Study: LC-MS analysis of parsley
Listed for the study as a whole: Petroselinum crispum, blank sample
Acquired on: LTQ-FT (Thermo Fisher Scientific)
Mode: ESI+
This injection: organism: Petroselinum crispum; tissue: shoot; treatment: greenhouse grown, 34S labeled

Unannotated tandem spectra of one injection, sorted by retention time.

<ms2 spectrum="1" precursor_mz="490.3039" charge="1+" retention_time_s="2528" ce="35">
<mass>146.9326 147.9778 190.8804 191.8447 234.8820 235.9164 279.9193 315.1366 366.9672 368.0307 409.3618 410.0605 473.1496</mass>
<relInt>90 43 95 98 39 31 52 378 32 100 261 999 36</relInt>
</ms2>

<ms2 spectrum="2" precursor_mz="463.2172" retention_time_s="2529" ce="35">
<mass>301.0962 368.1124 409.0160 410.1322</mass>
<relInt>52 35 545 999</relInt>
</ms2>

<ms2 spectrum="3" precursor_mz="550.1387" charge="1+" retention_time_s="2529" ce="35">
<mass>178.0856 180.9666 210.9619 212.1110 213.0078 215.0391 300.1091 301.1812 302.0947 417.0897 460.2515 461.1176 463.5236 464.1393 504.1550 506.1888 531.3701 532.1771</mass>
<relInt>117 115 114 69 883 77 76 169 999 62 55 319 95 217 79 98 104 163</relInt>
</ms2>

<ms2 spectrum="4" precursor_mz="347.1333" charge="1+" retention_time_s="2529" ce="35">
<mass>114.9574 211.1199 243.1749 258.1899 287.2077 293.1111 303.1875 311.2543 319.0095 328.3976 329.2375 334.6865</mass>
<relInt>36 36 33 35 35 32 999 40 39 65 145 46</relInt>
</ms2>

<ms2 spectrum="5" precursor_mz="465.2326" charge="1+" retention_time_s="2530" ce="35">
<mass>178.2173 217.2345 275.0846 280.1732 287.2556 298.1882 302.0344 303.1812 316.2687 332.1113 345.1901 410.1427 411.1153 412.1201 421.1243 429.2213 447.2336 455.6733</mass>
<relInt>50 52 80 100 104 79 51 546 52 65 95 50 102 999 72 59 599 80</relInt>
</ms2>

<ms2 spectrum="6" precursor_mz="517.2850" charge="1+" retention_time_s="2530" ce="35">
<mass>174.9915 177.0889 191.1088 207.1774 221.1823 235.1160 265.0012 279.1029 309.1677 323.1051 367.1447 383.0840 411.0882 415.2010 429.2594 471.0244 473.2638 499.0894</mass>
<relInt>113 279 110 86 110 496 150 240 128 165 252 88 226 134 210 184 354 999</relInt>
</ms2>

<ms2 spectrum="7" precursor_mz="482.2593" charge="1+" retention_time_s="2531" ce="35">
<mass>335.1757 408.2432 465.2756 466.4254</mass>
<relInt>61 69 999 39</relInt>
</ms2>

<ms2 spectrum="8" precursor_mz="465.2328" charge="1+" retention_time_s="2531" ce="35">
<mass>177.0747 232.1351 250.1793 280.0909 285.2504 287.0059 303.1740 317.1517 327.1207 357.0781 370.2645 410.1258 411.3280 412.1251 421.2248 429.1884 447.1301</mass>
<relInt>39 38 37 114 45 131 563 35 40 32 37 98 303 999 50 53 325</relInt>
</ms2>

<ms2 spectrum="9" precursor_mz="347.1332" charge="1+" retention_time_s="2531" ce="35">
<mass>197.1241 303.1891 311.1613 315.1333 329.2545</mass>
<relInt>71 999 39 34 190</relInt>
</ms2>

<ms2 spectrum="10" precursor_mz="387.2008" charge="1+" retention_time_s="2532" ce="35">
<mass>126.9903 152.8327 188.9697 209.2558 217.2775 227.0407 231.0896 284.9773 289.1853 300.1602 315.6819 327.1462 339.1437 345.1597 347.3662 357.3745 371.2427 373.0148</mass>
<relInt>111 74 205 200 111 401 116 319 105 161 214 468 194 551 117 214 999 473</relInt>
</ms2>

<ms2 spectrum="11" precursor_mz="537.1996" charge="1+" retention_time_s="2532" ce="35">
<mass>289.0732 331.3061 347.0786 348.0939 501.0939 502.0880 519.1423 520.2378</mass>
<relInt>220 31 55 103 125 38 999 277</relInt>
</ms2>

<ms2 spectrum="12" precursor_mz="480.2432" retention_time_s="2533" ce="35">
<mass>196.8881 236.9944 295.0642 314.2481 316.9357 318.1175 329.1923 334.3755 351.2956 398.9747 416.8475 420.0578 423.2239 426.3230 445.3229 452.3258 462.4326 470.7375</mass>
<relInt>80 117 99 84 87 225 74 81 278 306 102 151 116 81 144 100 999 405</relInt>
</ms2>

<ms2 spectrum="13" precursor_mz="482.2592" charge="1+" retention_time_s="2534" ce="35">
<mass>317.1332 321.0826 335.2165 408.1270 465.2201 466.1873</mass>
<relInt>30 68 79 32 999 35</relInt>
</ms2>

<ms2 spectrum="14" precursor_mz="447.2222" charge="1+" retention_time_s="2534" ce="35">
<mass>139.1634 146.9525 197.0089 211.1635 214.9616 251.1661 267.1811 285.1791 354.0009 366.2325 381.2082 385.0375 388.2556 403.1654 411.2554 415.1138 429.1638 430.1987</mass>
<relInt>111 114 529 85 156 102 238 510 103 167 119 95 95 369 164 161 999 245</relInt>
</ms2>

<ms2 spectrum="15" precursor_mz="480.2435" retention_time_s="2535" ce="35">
<mass>196.9320 225.0171 237.1584 248.9729 255.0772 318.1966 319.1326 348.3933 351.1290 359.0788 375.3769 404.0447 417.2185 420.3336 434.2222 444.1308 462.2066 463.0045</mass>
<relInt>249 92 93 154 143 117 91 85 669 87 109 76 142 226 195 252 999 195</relInt>
</ms2>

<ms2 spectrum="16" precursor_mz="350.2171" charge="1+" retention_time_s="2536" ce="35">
<mass>147.0559 152.9159 193.9464 233.1664 257.1248 262.1898 271.0693 281.3038 286.7839 288.1695 304.2341 305.1771 306.0952 322.1818 323.2087 332.3596 333.1190 336.0949</mass>
<relInt>100 98 110 99 99 190 212 95 119 177 246 92 198 396 161 999 153 99</relInt>
</ms2>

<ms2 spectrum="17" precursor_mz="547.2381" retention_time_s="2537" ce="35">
<mass>175.0273 177.0988 221.1117 265.1045 283.1882 309.0920 327.1389 353.1425 371.2627 385.2512 397.1099 415.2919 441.2619 459.2858 501.2506 503.2989 528.4221 529.3073</mass>
<relInt>177 999 513 647 146 406 239 440 272 470 270 419 246 731 153 854 383 906</relInt>
</ms2>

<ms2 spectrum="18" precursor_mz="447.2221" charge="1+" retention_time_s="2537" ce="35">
<mass>148.1346 197.0584 199.0510 249.1854 285.2211 323.2819 357.3430 364.2523 366.0187 371.1714 374.7204 383.1781 401.8864 402.8104 403.4607 411.1429 429.2348 430.1398</mass>
<relInt>92 393 77 69 376 134 75 93 221 82 216 104 89 194 105 106 999 223</relInt>
</ms2>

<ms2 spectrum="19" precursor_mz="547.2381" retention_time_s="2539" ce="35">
<mass>175.0186 176.9678 209.0229 220.9389 223.1861 264.9657 309.2069 327.2612 353.1649 371.1805 385.2408 397.1086 415.2362 441.1436 459.3030 501.2234 503.1792 529.1434</mass>
<relInt>192 999 208 738 160 578 498 277 421 384 847 248 286 298 682 192 932 977</relInt>
</ms2>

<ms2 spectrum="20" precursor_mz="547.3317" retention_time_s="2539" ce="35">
<mass>177.0458 191.1608 208.9109 221.0613 265.0436 283.2497 309.0337 327.2113 352.9670 371.1363 385.2463 397.1238 415.2628 441.1631 459.3150 501.1352 503.3079 529.1434</mass>
<relInt>981 176 195 581 524 191 441 199 487 350 824 280 414 191 746 175 999 865</relInt>
</ms2>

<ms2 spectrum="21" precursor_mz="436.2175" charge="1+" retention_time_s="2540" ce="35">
<mass>137.9497 223.0617 237.9137 256.3069 274.0014 279.8026 304.0184 320.1596 346.3362 347.1832 373.3574 383.1920 406.2135 409.4237 418.0420 419.1831 421.0828 426.6812</mass>
<relInt>71 52 72 93 154 91 85 108 505 379 65 69 112 150 999 347 69 331</relInt>
</ms2>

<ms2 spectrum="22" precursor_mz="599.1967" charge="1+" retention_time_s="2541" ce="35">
<mass>461.0635 478.9749 485.0178 514.9602 527.1489 545.1784 563.1693 581.0359</mass>
<relInt>94 50 47 33 76 76 862 999</relInt>
</ms2>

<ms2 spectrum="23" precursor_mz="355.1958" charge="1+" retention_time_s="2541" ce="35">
<mass>147.0018 179.1160 191.1421 200.9868 202.9569 207.1508 208.0402 220.9695 234.9417 264.2536 279.3271 295.3217 309.0071 323.2955 324.1124 326.3998 337.2453 346.2606</mass>
<relInt>429 74 221 241 880 82 79 75 436 115 118 167 999 139 166 287 446 156</relInt>
</ms2>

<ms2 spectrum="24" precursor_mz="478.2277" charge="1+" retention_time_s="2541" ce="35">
<mass>253.0002 271.0304 298.3062 300.3182 316.2259 321.1453 331.3738 349.3584 368.2250 375.1738 418.3413 419.3752 421.2864 442.4402 451.2970 460.2469 461.2807 468.9435</mass>
<relInt>235 184 170 146 247 171 235 184 187 205 190 269 450 224 206 999 622 201</relInt>
</ms2>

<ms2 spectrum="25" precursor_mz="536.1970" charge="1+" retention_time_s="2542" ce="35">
<mass>180.9370 233.1429 286.9137 288.2097 323.3284 328.8641 347.1157 364.7201 376.9160 386.3035 391.3903 421.3783 474.2698 499.9586 501.0503 514.0806 518.2850 519.2038</mass>
<relInt>59 392 69 190 83 158 642 69 63 63 60 54 80 52 350 58 999 841</relInt>
</ms2>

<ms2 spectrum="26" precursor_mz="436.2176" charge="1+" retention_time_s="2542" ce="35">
<mass>190.1303 263.0012 315.0931 322.1189 329.2315 346.2302 350.3232 352.3375 360.8542 364.1096 374.1318 377.1327 390.0327 392.1837 393.1658 394.3320 408.3781 418.1592</mass>
<relInt>79 206 462 128 79 308 185 387 225 231 107 66 91 91 153 164 298 999</relInt>
</ms2>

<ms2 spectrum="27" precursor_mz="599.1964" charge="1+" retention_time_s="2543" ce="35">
<mass>461.1044 479.0360 515.1772 527.1085 545.1450 563.1346 581.0399</mass>
<relInt>109 50 36 89 72 914 999</relInt>
</ms2>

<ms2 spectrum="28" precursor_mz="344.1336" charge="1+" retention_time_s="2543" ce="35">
<mass>165.0431 316.3130 325.1467 326.7212</mass>
<relInt>275 38 113 999</relInt>
</ms2>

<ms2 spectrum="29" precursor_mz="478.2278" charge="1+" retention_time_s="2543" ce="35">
<mass>248.8456 269.8339 316.2120 331.2576 349.3721 397.0327 418.3560 421.2979 423.7595 433.1324 434.4705 442.1599 443.0771 449.1578 450.5087 460.1953 461.1975 463.2968</mass>
<relInt>87 77 147 362 103 83 124 111 105 155 182 192 104 132 151 999 274 89</relInt>
</ms2>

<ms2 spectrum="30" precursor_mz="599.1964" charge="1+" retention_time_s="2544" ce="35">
<mass>271.0794 294.2512 330.1119 359.7777 394.2825 415.1528 427.1734 438.4672 462.2117 520.1566 528.0701 537.4756 542.4158 556.1461 557.3863 564.2205 581.7564 582.3583</mass>
<relInt>358 67 172 42 42 67 45 113 100 59 51 37 74 109 98 999 701 676</relInt>
</ms2>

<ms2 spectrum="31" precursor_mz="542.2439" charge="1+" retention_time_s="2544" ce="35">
<mass>227.2609 309.1576 310.2850 361.2195 362.8434 378.0721 379.1685 380.2311 392.0270 411.2008 471.2621 498.3667 502.2746 506.5903 514.4355 523.3077 524.2610 532.6314</mass>
<relInt>100 176 129 212 585 301 265 254 111 112 99 191 122 249 101 804 999 164</relInt>
</ms2>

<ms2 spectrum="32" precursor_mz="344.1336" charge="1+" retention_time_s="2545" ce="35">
<mass>162.9065 164.9335 326.1187 326.7321</mass>
<relInt>36 266 179 999</relInt>
</ms2>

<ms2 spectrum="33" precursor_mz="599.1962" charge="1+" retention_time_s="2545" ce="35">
<mass>186.1471 213.9916 271.1792 279.8000 311.8921 330.0781 366.3439 394.2366 408.7761 462.0640 479.5737 485.9438 517.8945 527.4943 557.2242 564.1661 572.5294 582.1762</mass>
<relInt>75 36 173 50 56 58 36 63 52 64 56 45 72 43 63 340 64 999</relInt>
</ms2>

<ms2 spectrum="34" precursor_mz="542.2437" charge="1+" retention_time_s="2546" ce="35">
<mass>201.1535 309.3748 343.3792 362.9719 378.0677 379.3763 380.2532 388.4178 413.2457 425.2462 451.4293 453.3034 498.3203 505.5820 507.1187 514.4703 523.2488 524.3111</mass>
<relInt>186 227 123 926 537 347 224 145 193 121 173 156 203 204 215 157 858 999</relInt>
</ms2>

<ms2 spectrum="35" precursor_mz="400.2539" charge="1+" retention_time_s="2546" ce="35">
<mass>146.9742 190.9529 235.0044 308.2452 308.9689 355.0966</mass>
<relInt>128 74 117 62 250 999</relInt>
</ms2>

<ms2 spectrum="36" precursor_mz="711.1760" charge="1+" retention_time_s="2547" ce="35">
<mass>301.1024 463.0979 505.1368 549.0517 625.1304 667.1923 693.0485</mass>
<relInt>609 252 50 999 194 44 32</relInt>
</ms2>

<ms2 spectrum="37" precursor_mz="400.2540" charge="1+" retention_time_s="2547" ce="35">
<mass>146.9728 191.0876 235.1424 308.3488 309.0347 355.2031</mass>
<relInt>120 57 94 70 301 999</relInt>
</ms2>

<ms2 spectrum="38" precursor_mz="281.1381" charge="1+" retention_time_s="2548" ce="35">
<mass>108.9243 119.0280 165.1358 171.1360 193.2185 203.1746 207.1478 208.8897 221.0509 223.1074 239.1469 245.1427 249.0724 253.1385 253.9648 263.0027 265.2485 265.9429</mass>
<relInt>68 61 77 68 76 66 60 85 190 57 110 65 242 176 66 999 123 60</relInt>
</ms2>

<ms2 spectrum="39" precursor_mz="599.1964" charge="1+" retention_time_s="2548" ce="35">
<mass>451.2302 461.1523 463.1567 478.9758 480.2546 481.0897 487.2867 527.1452 529.0700 547.2500 563.1163 565.2176 571.3034 581.6292 583.0421</mass>
<relInt>30 35 191 45 54 82 88 38 115 181 41 999 38 43 872</relInt>
</ms2>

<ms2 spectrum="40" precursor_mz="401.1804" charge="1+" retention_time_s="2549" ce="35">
<mass>147.0554 192.1497 235.1272 236.0754 253.2251 279.8971 308.8793 310.1565 355.1678 356.1379 369.1588 373.1584 383.1857</mass>
<relInt>150 31 138 64 39 34 257 136 999 324 34 39 313</relInt>
</ms2>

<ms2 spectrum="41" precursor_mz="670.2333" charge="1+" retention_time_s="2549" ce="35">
<mass>231.0611 344.1580 375.2441 409.1757 439.8788 494.4344 511.3230 536.3242 538.1154 596.6995 614.9186 616.0461 617.1136 631.5978 633.5781 638.5253 651.2347 652.2504</mass>
<relInt>126 125 122 166 306 161 172 256 276 134 235 875 249 124 192 180 306 999</relInt>
</ms2>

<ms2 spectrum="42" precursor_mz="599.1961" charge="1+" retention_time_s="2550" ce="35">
<mass>421.4129 462.2241 463.3526 517.2012 529.1039 547.1259 563.0725 565.1614 583.0967</mass>
<relInt>52 32 134 46 125 116 98 999 818</relInt>
</ms2>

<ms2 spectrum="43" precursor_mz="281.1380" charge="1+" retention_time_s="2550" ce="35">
<mass>133.0659 149.0265 159.0080 167.1697 177.0476 185.1083 190.9703 209.1542 211.1817 221.0766 225.2092 239.2149 243.0251 249.1224 252.8841 263.2043 264.7612 266.1328</mass>
<relInt>81 116 83 83 283 97 109 126 82 158 90 106 96 212 387 999 160 163</relInt>
</ms2>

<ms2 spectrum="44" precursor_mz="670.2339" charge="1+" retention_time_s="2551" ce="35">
<mass>236.7746 340.1552 401.2999 403.2570 422.3972 432.6782 508.2782 526.8653 537.4703 538.2827 598.3686 605.3723 615.6337 616.3322 617.1576 634.2510 651.5793 652.3122</mass>
<relInt>170 109 111 112 125 142 287 174 285 304 329 261 608 999 135 190 156 520</relInt>
</ms2>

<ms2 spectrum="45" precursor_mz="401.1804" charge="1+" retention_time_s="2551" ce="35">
<mass>132.9946 147.0066 147.9969 167.1344 190.9487 234.9973 264.9553 271.2224 279.2135 308.3304 308.9480 309.9825 355.1286 356.2225 365.0913 369.3321 373.2314 383.1681</mass>
<relInt>33 182 49 60 145 185 33 32 46 68 287 125 999 485 38 45 48 642</relInt>
</ms2>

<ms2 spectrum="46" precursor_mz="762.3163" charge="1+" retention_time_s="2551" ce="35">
<mass>444.1498 479.8542 516.0939 546.2532 563.2278 564.1200 566.1279 581.3860 582.1783 599.3601 600.2617 612.7594 615.3208 630.3216 650.2295 726.1633 744.0263 751.1191</mass>
<relInt>85 70 88 97 115 239 55 155 291 133 165 59 95 61 54 149 999 77</relInt>
</ms2>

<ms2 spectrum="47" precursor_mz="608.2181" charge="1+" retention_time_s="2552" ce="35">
<mass>181.1245 205.0743 219.1915 222.8142 231.0392 247.1184 248.9086 253.1179 271.1417 289.1721 375.1479 392.4755 393.1094 410.8974 428.1299 428.9133 446.3022 590.1893</mass>
<relInt>169 884 43 55 48 855 84 56 258 724 217 115 999 275 282 552 44 176</relInt>
</ms2>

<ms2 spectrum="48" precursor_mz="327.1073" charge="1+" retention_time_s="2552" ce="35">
<mass>147.1229 151.9998 152.9376 165.0406 215.1012 228.0267 233.0575 241.0653 251.0397 263.2654 267.0359 270.2251 283.1113 291.2650 295.1975 300.0591 309.0561 312.1431</mass>
<relInt>115 110 107 288 316 133 390 137 123 107 155 750 109 100 321 100 999 151</relInt>
</ms2>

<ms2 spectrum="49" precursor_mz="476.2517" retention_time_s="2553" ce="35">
<mass>380.9044 422.3929 423.0094 440.3075 441.0208</mass>
<relInt>41 146 999 75 175</relInt>
</ms2>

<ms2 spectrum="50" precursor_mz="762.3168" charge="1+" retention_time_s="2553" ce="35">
<mass>461.1512 514.3824 564.1616 582.1566 599.9327 600.5786 637.5953 648.5468 649.4262 700.3293 708.2936 710.9980 718.5030 726.2536 734.8937 736.4059 744.1210 752.9343</mass>
<relInt>208 246 823 439 423 211 179 138 253 180 195 219 141 455 129 192 999 175</relInt>
</ms2>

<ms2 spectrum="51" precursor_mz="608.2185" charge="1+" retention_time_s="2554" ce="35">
<mass>181.0774 190.9751 204.9644 212.7806 223.0575 231.0119 247.0748 271.0743 289.1230 307.2595 374.6664 375.2726 392.1375 392.9670 410.9542 427.9286 428.6759 590.3262</mass>
<relInt>232 76 786 51 71 84 999 239 722 109 125 176 112 893 237 50 775 72</relInt>
</ms2>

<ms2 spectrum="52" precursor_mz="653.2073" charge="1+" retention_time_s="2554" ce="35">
<mass>273.2854 319.3130 468.7026 486.1052 491.4625 552.0670 572.1063 573.3192 582.1072 606.0884 609.4280 617.3839 621.0658 625.1916 634.6154 635.2281 636.5604 644.4114</mass>
<relInt>66 71 82 246 110 99 135 80 81 72 281 195 114 144 246 999 108 98</relInt>
</ms2>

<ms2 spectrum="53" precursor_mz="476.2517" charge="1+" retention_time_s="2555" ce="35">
<mass>380.9514 422.9099 440.8730</mass>
<relInt>45 999 220</relInt>
</ms2>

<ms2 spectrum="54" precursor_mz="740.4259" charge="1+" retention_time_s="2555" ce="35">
<mass>353.2040 517.2407 561.1690 722.2993</mass>
<relInt>38 33 999 36</relInt>
</ms2>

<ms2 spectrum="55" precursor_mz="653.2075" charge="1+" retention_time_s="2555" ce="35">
<mass>273.0539 359.0919 470.2356 473.2752 486.0908 552.4658 573.3261 577.0147 591.7942 599.3950 605.6527 608.4199 609.4224 617.2985 625.3419 634.2918 635.2112 636.2785</mass>
<relInt>56 60 86 79 229 56 59 61 95 53 52 63 124 91 219 94 999 191</relInt>
</ms2>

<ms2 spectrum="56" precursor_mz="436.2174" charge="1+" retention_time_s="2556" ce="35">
<mass>189.1162 237.0621 264.8303 271.9641 275.0212 283.0886 287.3066 307.2045 328.0948 332.9950 351.1436 361.1822 374.2452 375.3010 393.1275 401.0487 406.0575 419.1477</mass>
<relInt>259 94 119 253 90 188 330 109 235 724 211 95 115 94 289 421 120 999</relInt>
</ms2>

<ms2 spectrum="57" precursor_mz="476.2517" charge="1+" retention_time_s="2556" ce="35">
<mass>382.0098 423.2817 424.0203 441.4216 442.0444</mass>
<relInt>32 160 999 112 179</relInt>
</ms2>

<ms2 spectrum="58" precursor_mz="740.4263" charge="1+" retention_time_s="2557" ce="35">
<mass>561.1105 722.2200</mass>
<relInt>999 32</relInt>
</ms2>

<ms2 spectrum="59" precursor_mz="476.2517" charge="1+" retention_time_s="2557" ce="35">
<mass>382.1261 422.9980 423.9594 440.8369 441.7711</mass>
<relInt>32 414 999 155 245</relInt>
</ms2>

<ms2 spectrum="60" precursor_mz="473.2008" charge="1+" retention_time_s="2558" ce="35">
<mass>167.0404 187.1832 206.9896 225.0574 260.8247 293.0817 294.1325 311.2058 321.1182 326.2621 350.9575 367.0665 377.2059 405.0001 429.1848 437.4820 455.1672 456.1970</mass>
<relInt>66 61 121 203 96 99 140 201 125 77 75 86 115 61 219 149 999 386</relInt>
</ms2>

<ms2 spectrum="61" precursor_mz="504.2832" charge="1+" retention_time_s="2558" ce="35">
<mass>147.0434 205.0295 249.0355 293.1718 335.0950 380.9957 395.1192 422.9791 440.7954 469.0693 486.1872 487.1692</mass>
<relInt>34 39 39 64 39 107 65 999 48 43 44 122</relInt>
</ms2>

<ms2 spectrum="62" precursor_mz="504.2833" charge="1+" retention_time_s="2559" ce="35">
<mass>202.9542 204.9288 248.9555 293.0179 335.0078 381.0100 395.0751 422.9302 440.6715 469.2048 486.4175 487.2480</mass>
<relInt>30 47 38 62 45 88 59 999 40 35 53 81</relInt>
</ms2>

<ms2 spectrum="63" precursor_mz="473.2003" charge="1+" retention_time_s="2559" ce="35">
<mass>165.0199 177.2106 225.1015 243.1539 277.1386 294.1336 309.2185 311.3884 367.3282 368.0355 405.2801 413.1667 415.2198 429.1177 437.1042 445.2917 455.2015 456.1478</mass>
<relInt>138 227 250 112 108 183 242 130 131 110 132 194 188 570 251 122 999 849</relInt>
</ms2>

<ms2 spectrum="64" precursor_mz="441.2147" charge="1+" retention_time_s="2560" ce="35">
<mass>193.1004 245.0910 271.1330 279.1601 289.1491 355.1175 379.3139 395.2755 397.3199 405.4587 423.3084 424.1407 430.4166</mass>
<relInt>90 109 95 63 999 127 90 32 989 33 329 53 33</relInt>
</ms2>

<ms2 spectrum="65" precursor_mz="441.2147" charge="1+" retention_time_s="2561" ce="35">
<mass>193.0359 245.0594 261.1621 271.2119 279.2191 289.0638 355.0089 376.2821 379.3001 397.2680 423.2213</mass>
<relInt>55 68 46 59 61 718 58 51 101 999 111</relInt>
</ms2>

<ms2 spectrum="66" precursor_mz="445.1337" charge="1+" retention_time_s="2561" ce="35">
<mass>161.0349 193.2115 197.0485 207.1831 209.0960 221.0914 231.1895 236.9686 239.0810 263.1405 287.1667 294.7492 305.1759 332.1129 391.2630 409.0788 427.1087 428.4193</mass>
<relInt>56 93 962 57 50 450 61 58 398 548 96 35 485 46 423 429 999 45</relInt>
</ms2>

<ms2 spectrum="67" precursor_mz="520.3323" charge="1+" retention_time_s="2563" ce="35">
<mass>429.1567 503.1320</mass>
<relInt>150 999</relInt>
</ms2>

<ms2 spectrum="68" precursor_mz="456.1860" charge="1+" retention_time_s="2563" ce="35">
<mass>143.0883 144.1348 148.1021 186.1814 204.0653 258.0336 290.2003 294.1178 305.8379 308.1561 324.1875 336.1770 366.1833 396.3012 410.6839 412.1598 420.1690 438.2457</mass>
<relInt>55 80 51 123 351 91 57 999 91 127 118 453 161 66 68 80 101 479</relInt>
</ms2>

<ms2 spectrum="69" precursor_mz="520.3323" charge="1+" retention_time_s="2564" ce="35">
<mass>429.1701 503.1614</mass>
<relInt>152 999</relInt>
</ms2>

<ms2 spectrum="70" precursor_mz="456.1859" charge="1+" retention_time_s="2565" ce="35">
<mass>186.1662 204.2310 232.8795 257.9998 276.1738 294.1393 306.0372 310.0173 323.9044 379.9139 394.3551 412.1658 413.9269 424.3688 432.9398 438.2145 441.3701 446.7939</mass>
<relInt>82 604 90 99 197 999 184 94 109 73 87 86 71 67 115 661 80 368</relInt>
</ms2>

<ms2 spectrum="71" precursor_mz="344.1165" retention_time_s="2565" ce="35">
<mass>162.9333 164.9650 223.0857 255.0380 325.6573 326.6986</mass>
<relInt>38 277 589 61 103 999</relInt>
</ms2>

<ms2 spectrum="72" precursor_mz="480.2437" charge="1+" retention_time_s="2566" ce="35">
<mass>197.0433 272.3242 305.2089 318.0450 420.4872 425.2802 426.4524 427.0746 444.4570 462.2431 463.3058</mass>
<relInt>33 52 34 50 36 45 163 150 126 285 999</relInt>
</ms2>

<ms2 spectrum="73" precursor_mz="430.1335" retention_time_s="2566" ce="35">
<mass>133.0261 221.0974 279.8279 312.1616 385.1349 402.2235 405.9824 411.1902 412.1045</mass>
<relInt>71 33 55 30 999 56 61 162 60</relInt>
</ms2>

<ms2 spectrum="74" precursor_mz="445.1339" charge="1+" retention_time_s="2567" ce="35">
<mass>161.0356 193.1512 194.0670 197.0340 221.0192 239.1158 245.0014 263.1136 287.0280 305.2355 308.9898 320.9359 373.0991 391.2472 401.2295 409.2149 427.1773 428.0467</mass>
<relInt>83 98 85 924 343 691 88 588 201 378 77 96 150 321 283 388 999 125</relInt>
</ms2>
